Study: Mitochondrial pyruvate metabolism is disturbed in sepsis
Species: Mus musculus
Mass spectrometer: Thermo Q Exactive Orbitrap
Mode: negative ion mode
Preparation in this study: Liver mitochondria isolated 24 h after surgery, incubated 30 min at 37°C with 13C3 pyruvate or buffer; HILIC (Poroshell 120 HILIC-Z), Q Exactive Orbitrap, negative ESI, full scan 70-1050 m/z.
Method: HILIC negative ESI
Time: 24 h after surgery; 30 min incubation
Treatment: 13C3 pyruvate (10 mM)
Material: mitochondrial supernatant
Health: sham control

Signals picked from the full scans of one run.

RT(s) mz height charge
1286 210.149 1.2e7 1
1291 244.155 1.3e7 1
1293 157.087 1.7e7 -
1295 87.045 2.2e7 -
1300 130.944 1.4e7 -
1302 212.075 2.4e7 -
1306 212.129 3.2e7 1
1307 130.944 1.4e7 -
1313 130.944 1.4e7 -
1313 156.103 1.5e7 1
1314 288.180 1.3e7 -
1317 130.944 1.3e7 -
1319 115.921 2.1e7 -
1320 130.944 1.4e7 1
1321 87.045 2.4e7 -
1327 130.944 1.4e7 -
1330 115.921 2.5e7 -
1331 130.944 1.4e7 -
1332 300.253 4.3e7 1
1336 115.921 2.5e7 -
1338 159.103 2.0e7 -
1338 130.944 1.5e7 -
1346 130.944 1.5e7 1
1351 130.944 1.6e7 -
1352 87.045 2.2e7 -
1360 87.045 2.4e7 -
1364 115.921 3.0e7 -
1364 141.092 1.7e7 -
1364 228.160 1.6e7 -
1367 141.092 2.0e7 1
1370 87.045 2.3e7 -
1371 115.921 2.6e7 -
1371 214.144 2.1e7 1
1372 87.045 2.3e7 -
1374 115.921 2.8e7 -
1374 258.134 1.4e7 1
1374 210.077 1.1e7 1
1380 228.123 5.8e7 1
1380 212.129 6.8e7 1
1380 115.921 2.9e7 -
1384 128.108 1.8e7 -
1388 226.144 3.9e8 1
1388 115.921 3.1e7 -
1388 128.108 2.5e7 1
1391 130.944 1.7e7 -
1391 116.928 1.1e7 -
1392 115.921 3.0e7 -
1396 254.139 3.9e7 1
1397 115.921 3.0e7 -
1398 87.045 2.3e7 -
1407 115.921 3.0e7 -
1409 211.134 1.9e7 1
1416 87.045 2.3e7 -
1417 212.075 2.5e7 -
1418 115.921 2.7e7 -
1419 115.921 2.7e7 -
1420 266.175 1.3e7 1
1422 212.075 2.5e7 -
1424 340.211 1.5e7 1
1430 115.921 2.9e7 -
1432 300.253 2.0e7 1
1440 170.155 1.6e7 1
1441 242.139 4.4e8 -
1442 485.286 1.8e7 1
1444 242.139 4.4e8 1
1445 284.258 4.3e7 1
1446 294.169 1.7e7 -
1447 115.921 2.5e7 -
1451 269.087 1.5e7 -
1451 115.921 2.5e7 -
1453 73.029 2.1e7 -
1453 240.160 1.2e7 1
1454 115.921 3.0e7 -
1455 73.029 5.3e7 -
1456 115.921 2.9e7 -
1458 73.029 7.4e7 1
1458 453.296 1.1e8 -
1459 226.144 8.1e8 1
1459 73.029 7.8e7 1
1459 130.944 1.7e7 -
1459 170.119 5.0e7 -
1461 454.299 2.8e7 -
1462 73.030 7.5e7 -
1466 73.030 6.0e7 -
1467 115.921 2.6e7 -
1478 87.045 2.2e7 -
1479 156.103 4.5e7 -
1482 115.921 2.9e7 -
1482 399.321 1.3e7 -
1485 156.103 7.0e7 -
1487 87.045 2.2e7 -
1488 227.128 1.2e7 -
1489 229.144 2.2e7 1
1490 156.103 9.2e7 1
1490 311.196 1.7e7 1
1490 87.045 2.2e7 -
1492 141.092 3.3e7 -
1495 156.103 7.6e7 -
1495 298.201 2.5e7 -
1496 141.092 3.8e7 1
1497 156.103 6.9e7 -
1499 115.921 2.9e7 -
1499 228.160 1.3e7 1
1501 156.103 5.9e7 -
1501 280.191 4.8e7 -
1501 130.944 1.6e7 -
1506 256.155 2.3e7 1
1506 210.149 1.8e7 1
1513 87.045 2.1e7 -
1514 212.075 3.1e7 -
1514 115.921 2.7e7 -
1520 312.216 3.5e7 1
1521 87.045 2.4e7 -
1525 240.160 5.9e7 1
1530 87.045 3.0e7 -
1532 87.045 2.8e7 -
1533 284.222 1.1e7 1
1533 115.921 2.7e7 -
1535 87.045 2.6e7 -
1536 115.921 2.5e7 -
1542 115.921 2.7e7 -
1548 115.921 2.6e7 -
1548 282.206 2.3e7 -
1549 242.175 1.4e7 -
1554 115.921 3.0e7 -
1557 239.059 2.6e7 1
1558 115.921 3.0e7 -
1567 212.075 3.5e7 -
1567 385.269 1.8e7 1
1572 115.921 2.9e7 -
1572 198.186 1.5e7 -
1575 87.045 2.1e7 -
1576 198.186 2.5e7 1
1576 293.175 1.4e7 1
1584 141.017 2.8e7 -
1585 141.017 3.3e7 -
1586 115.921 3.7e7 -
1591 212.075 3.7e7 -
1592 115.921 4.1e7 -
1592 210.149 2.1e7 1
1593 342.226 3.8e7 1
1593 282.206 2.2e7 1
1593 130.944 2.2e7 -
1593 87.045 2.1e7 -
1593 156.103 1.7e7 -
1593 100.934 1.4e7 -
1595 141.017 7.6e7 1
1597 353.242 1.7e7 1
1599 280.191 5.0e7 1
1599 348.263 2.9e7 1
1599 87.045 2.2e7 -
1607 212.165 1.3e7 1
1607 312.289 1.3e7 1
1607 115.921 3.9e7 -
1608 115.921 3.5e7 -
1609 141.017 4.7e7 -
1609 100.934 1.3e7 -
1610 130.944 2.1e7 -
1610 341.242 2.0e7 -
1610 281.222 1.2e7 -
1612 115.921 3.9e7 -
1612 87.045 2.1e7 -
1614 212.075 3.7e7 -
1615 141.017 3.8e7 -
1616 268.191 1.2e7 1
1618 157.123 1.5e7 -
1621 87.045 2.4e7 -
1621 367.258 1.9e8 1
1626 399.321 1.9e7 1
1629 212.075 3.9e7 -
1631 326.305 8.9e7 1
1632 354.226 1.5e7 -
1632 115.921 3.3e7 -
1638 230.175 2.5e7 -
1646 115.921 3.3e7 -
1656 369.274 2.6e7 1
1656 87.045 2.2e7 -
1663 282.206 5.2e7 1
1663 326.305 4.8e7 1
1665 115.921 2.9e7 -
1666 212.075 4.1e7 -
1670 115.921 2.9e7 -
1670 87.045 2.1e7 -
1677 212.075 4.5e7 -
1681 399.321 3.2e7 1
1685 212.075 4.5e7 -
1690 282.206 4.9e7 1
1690 342.226 1.7e7 1
1690 248.165 1.2e7 1
1692 142.124 1.7e7 1
1694 282.206 4.6e7 -
1694 284.222 4.5e7 1
1694 344.242 3.0e7 1
1694 141.092 1.2e7 1
1695 212.075 4.6e7 -
1695 142.124 1.7e7 -
1697 115.921 2.8e7 -
1697 141.017 1.6e7 -
1697 130.944 1.4e7 -
1713 327.235 1.5e7 1
1714 212.075 4.7e7 -
1717 87.045 2.1e7 -
1717 266.211 1.2e7 1
1717 326.232 7.3e7 -
1719 265.147 1.0e8 -
1721 265.147 1.2e8 1
1721 212.075 4.9e7 -
1729 212.075 5.0e7 -
1735 212.075 5.1e7 -
1743 309.173 1.8e7 1
1746 309.173 5.4e7 1
1748 115.921 2.3e7 -
1751 309.173 4.4e7 -
1755 311.167 1.2e7 -
1758 353.198 3.4e7 1
1759 212.075 5.1e7 -
1759 311.167 1.8e7 -
1761 115.921 2.4e7 -
1762 311.167 2.0e7 1
1763 212.075 5.3e7 -
1765 397.225 2.0e7 1
1766 212.075 5.5e7 -
1769 115.921 2.2e7 -
1773 212.075 5.4e7 -
1775 293.178 1.2e7 -
1778 293.178 1.7e7 1
1781 212.075 5.7e7 -
1786 325.182 1.2e7 1
1787 212.075 5.6e7 -
1788 413.301 1.4e7 1
1791 212.075 5.6e7 -
1791 130.944 1.1e7 -
1791 344.242 3.2e7 1
1793 212.075 5.8e7 -
1798 212.075 6.3e7 -
1803 212.075 5.8e7 -
1806 212.075 5.8e7 -
1812 400.305 3.1e7 1
1812 354.263 1.6e7 1
1816 212.075 5.9e7 -
1825 415.316 1.6e7 1
1829 391.287 1.4e7 -
1833 254.370 5.5e7 1
1833 253.364 1.3e7 -
1845 87.045 1.8e7 -
1845 427.389 1.7e7 1
1846 212.075 6.4e7 -
1848 87.045 1.9e7 -
1850 212.075 6.5e7 -
1855 212.075 6.6e7 -
1855 87.045 1.8e7 -
1860 212.075 6.7e7 -
1864 87.045 1.7e7 -
1869 427.389 2.6e7 1
1872 87.045 1.7e7 -
1879 212.075 6.7e7 -
1879 87.045 1.7e7 -
1887 115.921 1.8e7 -
1890 212.075 7.0e7 -
1890 87.045 1.8e7 -
1896 438.358 3.3e7 1
1896 87.045 1.7e7 -
1902 255.232 4.6e7 1
1906 212.075 7.0e7 -
1907 255.232 2.1e8 1
1908 115.921 1.7e7 -
1912 115.921 1.6e7 -
1923 212.075 7.1e7 -
1927 87.045 1.6e7 -
1929 87.045 1.5e7 -
1933 212.075 7.0e7 -
1936 87.045 1.5e7 -
1938 212.075 7.2e7 -
1945 87.045 1.4e7 -
1949 87.045 1.4e7 -
1950 212.075 7.4e7 -
1956 87.045 1.6e7 -
1956 212.075 7.2e7 -
1962 212.075 7.1e7 -
1970 212.075 7.2e7 -
1970 87.045 1.5e7 -
1974 87.045 1.6e7 -
1975 816.573 1.9e7 1
1976 87.045 1.5e7 -
1977 212.075 7.7e7 -
1978 87.045 1.6e7 -
1983 212.075 7.5e7 -
1986 87.045 1.5e7 -
1986 283.263 1.7e7 -
1989 212.075 7.0e7 -
1993 212.074 7.7e7 -
1993 283.263 6.7e7 1
1993 87.045 1.6e7 -
1999 87.045 1.6e7 -
2000 212.075 7.4e7 -
2002 87.045 1.5e7 -
2007 87.045 1.6e7 -
2012 212.075 7.6e7 1
2013 87.045 1.5e7 -
2017 212.075 7.5e7 -
2018 87.045 1.5e7 -
2021 212.075 8.7e7 -
2024 212.075 7.2e7 -
2026 87.045 1.5e7 -
2027 212.075 7.6e7 -
2034 87.045 1.6e7 -
2045 212.075 7.1e7 -
2045 87.045 1.6e7 -
2049 87.045 1.5e7 -
2053 115.921 1.3e7 -
2054 212.075 6.7e7 -
2056 212.075 6.6e7 -
2058 87.045 1.5e7 -
2061 141.017 3.5e7 -
2063 115.921 1.8e7 -
2070 141.017 6.0e7 -
2071 115.921 2.0e7 -
2071 87.045 1.3e7 -
2072 141.017 7.7e7 -
2074 115.921 1.8e7 -
2074 127.001 1.1e7 1
2076 141.017 1.3e8 -
2078 87.045 1.2e7 -
2080 387.024 1.3e7 1
2080 141.017 1.4e8 1
2080 212.075 4.8e7 -
2080 305.021 2.7e7 1
2081 223.019 2.5e7 1
2083 141.017 1.4e8 -
2086 141.017 1.4e8 1
2091 115.921 1.7e7 -
2095 141.017 8.5e7 -
2097 141.017 1.0e8 -
2101 201.025 2.0e7 1
2101 115.921 1.7e7 -
2109 141.017 4.7e7 -
2111 217.002 3.4e7 -
2117 115.921 1.2e7 -
2120 232.975 1.2e7 1
2127 115.921 1.4e7 -
2132 115.921 1.5e7 -
2133 115.921 1.4e7 -
2136 141.017 2.5e7 -
2138 115.921 1.3e7 -
2139 115.921 1.4e7 -
2141 141.017 2.6e7 -
2143 115.921 1.4e7 -
2146 141.017 2.3e7 -
2147 115.921 1.5e7 -
2153 141.017 2.3e7 -
2155 141.017 2.0e7 -
2164 115.921 1.5e7 -
2178 141.017 1.6e7 -
2181 141.017 1.7e7 -
2182 115.921 1.4e7 -
2186 141.017 1.5e7 -
2198 141.017 1.5e7 -
2205 141.017 1.4e7 -
2208 141.017 1.5e7 -
2212 115.921 1.3e7 -
